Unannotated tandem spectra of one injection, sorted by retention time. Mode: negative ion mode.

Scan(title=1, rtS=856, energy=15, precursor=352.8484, peakList={
    91.9123: 0.16,
    102.9481: 0.28,
    118.9397: 0.11,
    118.9462: 0.11,
    128.8721: 0.13,
    129.0323: 0.12,
    129.8783: 0.11,
    130.8927: 0.18,
    131.8989: 0.67,
    132.9037: 0.17,
    148.8997: 0.32,
    149.9069: 0.70,
    150.1547: 0.24,
    150.9111: 0.25,
    150.9165: 0.19,
    151.9209: 1.00,
    166.9088: 0.24,
    195.9135: 0.23,
    204.8531: 0.15,
    205.0081: 0.11,
    206.8505: 0.16,
    218.8659: 0.47,
    220.8493: 0.11,
    222.8415: 0.21,
    224.8382: 0.12,
    236.8429: 0.15,
    246.8865: 0.25,
    248.8491: 0.21,
    249.8468: 0.15,
    250.8353: 0.26,
    250.8427: 0.14,
    262.8242: 0.20,
    271.0365: 0.19,
    301.8414: 0.15
})

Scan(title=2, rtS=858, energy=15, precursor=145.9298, peakList={
    66.3045: 1.00,
    78.4268: 0.69,
    83.5358: 0.38
})

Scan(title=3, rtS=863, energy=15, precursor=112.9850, peakList={
    52.8862: 0.95,
    55.3662: 0.84,
    99.9243: 1.00
})

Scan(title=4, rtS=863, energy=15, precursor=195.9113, peakList={
    76.9692: 0.73,
    131.8952: 1.00,
    149.9084: 0.95,
    163.9041: 0.95
})

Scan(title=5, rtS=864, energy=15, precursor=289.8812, peakList={
    136.9237: 0.48,
    147.8919: 0.27,
    155.9538: 0.19,
    158.9762: 0.24,
    165.8999: 0.27,
    178.9010: 0.24,
    198.9113: 0.30,
    208.8638: 0.20,
    214.9339: 0.24,
    225.8700: 0.31,
    226.8736: 0.96,
    227.8515: 1.00,
    227.8741: 0.23,
    227.8822: 0.17,
    228.8734: 0.24,
    243.8822: 0.29,
    246.8597: 0.24
})

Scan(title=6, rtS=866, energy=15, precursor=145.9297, peakList={
    55.2299: 1.00,
    55.3912: 0.19,
    72.4916: 0.28,
    79.0035: 0.29,
    107.0363: 0.23,
    107.6785: 0.18,
    109.2410: 0.16,
    137.0336: 0.27
})

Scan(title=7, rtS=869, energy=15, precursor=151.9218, peakList={
    52.9455: 1.00
})

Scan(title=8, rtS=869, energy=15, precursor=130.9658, peakList={
    88.7898: 1.00,
    105.8138: 0.56
})

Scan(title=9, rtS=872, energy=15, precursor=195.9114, peakList={
    149.9093: 1.00
})

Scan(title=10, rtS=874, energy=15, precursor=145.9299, peakList={
    60.0493: 0.60,
    67.8190: 0.86,
    92.0655: 0.83,
    114.4491: 1.00,
    142.0017: 0.93
})

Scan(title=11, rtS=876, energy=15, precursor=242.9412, peakList={
    118.9653: 1.00,
    130.9630: 0.28,
    130.9679: 0.54,
    134.9076: 0.21,
    148.0498: 0.24,
    178.0489: 0.30,
    207.8549: 0.28,
    209.8602: 0.28
})

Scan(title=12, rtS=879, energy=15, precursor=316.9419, peakList={
    102.9699: 0.30,
    112.9846: 0.83,
    118.9388: 0.30,
    130.9630: 0.35,
    137.9349: 0.43,
    178.8744: 0.39,
    180.9113: 1.00,
    208.8590: 0.52,
    209.8635: 0.87,
    210.8593: 0.33,
    210.8668: 0.36,
    211.8644: 0.74,
    226.8701: 0.35,
    227.8795: 0.53,
    227.8854: 0.23,
    228.8901: 0.56,
    229.8728: 0.46,
    229.8856: 0.63,
    280.7906: 0.56
})

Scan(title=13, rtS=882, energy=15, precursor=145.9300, peakList={
    57.2900: 0.44,
    59.8698: 1.00,
    83.6054: 0.70,
    86.4822: 0.42,
    90.3819: 0.65,
    91.6455: 0.44,
    118.6273: 0.42,
    125.8160: 0.44,
    140.1965: 0.54
})

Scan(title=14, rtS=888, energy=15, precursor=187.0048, peakList={
    105.0338: 0.34,
    107.0488: 1.00,
    111.0322: 0.51,
    118.9433: 0.61,
    140.9614: 0.30,
    158.8932: 0.44
})

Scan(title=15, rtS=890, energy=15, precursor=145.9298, peakList={
    75.2312: 0.35,
    90.0560: 0.53,
    117.1979: 0.40,
    121.4764: 0.46,
    128.8775: 0.91,
    139.7540: 1.00
})

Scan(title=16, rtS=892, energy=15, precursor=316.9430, peakList={
    112.9855: 0.13,
    116.9274: 0.23,
    136.9327: 0.13,
    146.9583: 0.13,
    183.9149: 0.28,
    187.1551: 0.12,
    201.8773: 0.17,
    208.8622: 0.17,
    210.8815: 0.15,
    226.8741: 0.35,
    228.8895: 1.00,
    229.8897: 0.18,
    280.7968: 0.20,
    283.8032: 0.15
})

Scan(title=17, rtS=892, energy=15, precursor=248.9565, peakList={
    78.9583: 0.38,
    112.9859: 0.43,
    136.9260: 0.55,
    136.9320: 0.50,
    159.8914: 1.00
})

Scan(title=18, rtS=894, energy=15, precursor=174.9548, peakList={
    51.9264: 0.27,
    79.9991: 0.26,
    86.9730: 0.19,
    97.9089: 0.48,
    130.9660: 1.00,
    159.8906: 0.20
})

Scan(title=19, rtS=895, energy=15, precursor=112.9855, peakList={
    85.7635: 1.00
})

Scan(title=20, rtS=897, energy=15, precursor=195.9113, peakList={
    132.9037: 1.00
})

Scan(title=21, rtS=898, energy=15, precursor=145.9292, peakList={
    60.3185: 0.65,
    71.9028: 0.58,
    72.5517: 0.69,
    101.9396: 0.31,
    133.3780: 1.00,
    134.8872: 0.67
})

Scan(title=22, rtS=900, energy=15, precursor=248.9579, peakList={
    135.9158: 0.38,
    136.9214: 1.00,
    152.9186: 0.70,
    215.9382: 0.60
})

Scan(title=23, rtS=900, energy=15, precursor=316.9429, peakList={
    110.0255: 0.59,
    116.9278: 0.26,
    136.9359: 0.56,
    138.9277: 1.00,
    141.0793: 0.86,
    147.8904: 0.25,
    158.8891: 0.32,
    186.8724: 0.25,
    208.8621: 0.40,
    210.8630: 0.47,
    226.8746: 0.42,
    227.8819: 0.26,
    228.8917: 0.25,
    230.8900: 0.32
})

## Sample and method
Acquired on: Waters SYNAPT G2-S
